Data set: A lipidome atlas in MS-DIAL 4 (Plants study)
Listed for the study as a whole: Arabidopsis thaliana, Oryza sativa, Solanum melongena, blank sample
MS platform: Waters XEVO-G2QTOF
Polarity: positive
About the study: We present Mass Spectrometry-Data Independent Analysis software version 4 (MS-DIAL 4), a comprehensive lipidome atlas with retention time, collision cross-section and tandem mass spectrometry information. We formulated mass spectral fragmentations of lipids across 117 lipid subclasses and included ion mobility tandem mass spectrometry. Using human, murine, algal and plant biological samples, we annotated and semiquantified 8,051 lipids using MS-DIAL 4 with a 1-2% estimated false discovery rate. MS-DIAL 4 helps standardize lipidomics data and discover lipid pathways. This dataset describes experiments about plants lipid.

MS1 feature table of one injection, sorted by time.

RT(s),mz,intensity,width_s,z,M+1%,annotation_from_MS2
15,310.164,4.0e4,5,1,17,C16H24NO5+
15,579.167,1.2e4,7,1,32,
15,277.165,9.4e3,5,-,-,
15,104.107,7.8e3,5,-,-,
15,118.087,6.1e3,5,-,-,
15,184.083,3.6e3,5,1,21,
15,595.163,3.2e3,5,1,14,
15,425.080,3.0e3,5,-,-,
16,146.064,8.1e4,7,1,8,
16,130.159,2.2e4,7,-,-,
16,132.048,6.5e3,7,-,-,
16,160.079,5.2e3,9,-,-,
16,129.037,4.9e3,5,-,-,
16,291.086,4.4e3,7,-,-,
16,433.111,3.4e3,10,-,-,
16,238.093,3.3e3,6,-,-,
19,178.036,5.7e5,8,1,8,sulforaphane; C6H11NOS2 [M+H]+
19,114.038,1.3e5,6,-,-,
19,164.020,3.3e4,8,-,-,
19,202.126,2.0e4,8,-,-,
19,207.138,5.6e3,9,1,17,
19,303.050,2.9e3,9,1,20,
21,192.052,3.6e4,8,-,-,
21,225.147,3.2e3,11,-,-,
23,171.149,7.5e3,7,-,-,
24,220.083,2.2e4,6,1,11,
27,234.098,9.2e4,7,1,12,
28,199.133,4.9e3,8,-,-,
28,181.122,3.3e3,8,1,14,
28,177.055,6.4e3,6,1,11,
28,199.180,3.6e3,6,-,-,
37,225.196,5.5e3,7,-,-,
39,415.211,1.8e4,8,1,27,
40,432.237,6.6e3,8,-,-,
52,293.211,6.1e3,8,-,-,
54,227.164,1.2e4,7,1,18,
58,452.321,4.0e3,7,-,-,
68,599.410,3.1e3,12,1,59,
71,220.112,2.4e4,5,1,19,
71,219.105,3.1e3,5,-,-,
74,316.285,4.7e3,6,-,-,
78,149.023,1.3e5,6,1,9,
78,279.159,1.2e5,6,1,18,C16H23O4+
78,205.086,6.0e4,6,1,16,C12H13O3+
78,265.143,9.9e3,7,1,13,
78,209.081,9.0e3,7,1,11,
78,301.140,6.1e3,5,1,16,
78,191.070,4.5e3,5,-,-,
78,167.034,3.8e3,6,1,12,
80,792.488,1.9e4,5,1,40,
80,797.443,3.3e3,5,1,45,
83,417.335,6.3e3,7,-,-,
83,518.324,4.4e3,11,-,-,
83,982.575,3.7e3,5,-,-,
88,318.300,6.6e3,5,1,24,
88,233.191,4.6e3,4,1,20,
89,325.237,1.1e4,5,1,20,
89,347.219,4.5e3,4,1,20,
89,409.273,1.0e4,5,1,37,
89,342.264,5.1e3,5,1,25,
93,520.339,7.5e3,4,-,-,
94,583.414,6.7e3,10,-,-,
95,532.347,3.6e3,6,1,28,
99,820.519,9.5e3,4,1,49,
99,520.339,8.4e3,4,1,30,
102,736.531,1.0e4,4,1,48,
103,409.273,4.8e3,5,-,-,
103,618.427,5.6e3,4,1,48,
109,504.322,6.1e3,4,1,25,
109,1045.320,1.9e4,5,1,18,
109,1045.071,1.6e4,5,2,109,
109,1045.822,1.1e4,5,-,-,
109,1044.817,7.2e3,5,-,-,
109,1048.823,5.5e3,5,2,71,
110,1048.576,4.7e3,4,2,114,
112,496.339,1.7e4,4,1,26,LPC 16:0; C24H50NO7P [M+H]+
113,615.244,3.4e3,4,1,27,
115,1041.321,3.6e4,5,1,17,
115,1041.070,2.9e4,5,2,96,
115,1041.821,2.1e4,5,1,4,
115,1040.818,1.2e4,5,-,-,
116,1044.823,1.0e4,6,-,-,
116,1044.577,7.0e3,4,2,123,
117,393.278,7.0e3,5,1,23,
120,353.268,9.2e4,7,1,23,C21H37O4+
120,370.295,5.2e4,6,1,27,
120,375.252,3.6e4,7,1,20,
120,261.221,2.2e4,6,1,17,
120,335.258,7.4e3,7,1,22,
120,243.211,5.2e3,7,-,-,
120,384.312,4.1e3,5,-,-,
120,391.224,4.0e3,8,-,-,
123,619.434,1.7e4,5,1,38,
123,618.428,1.4e4,5,-,-,
125,285.222,3.2e3,5,1,19,
125,259.205,4.1e3,2,1,21,
128,566.381,4.8e5,4,1,31,
128,588.365,5.8e3,3,1,31,
129,629.258,8.2e3,3,-,-,
129,383.317,3.6e3,5,1,23,
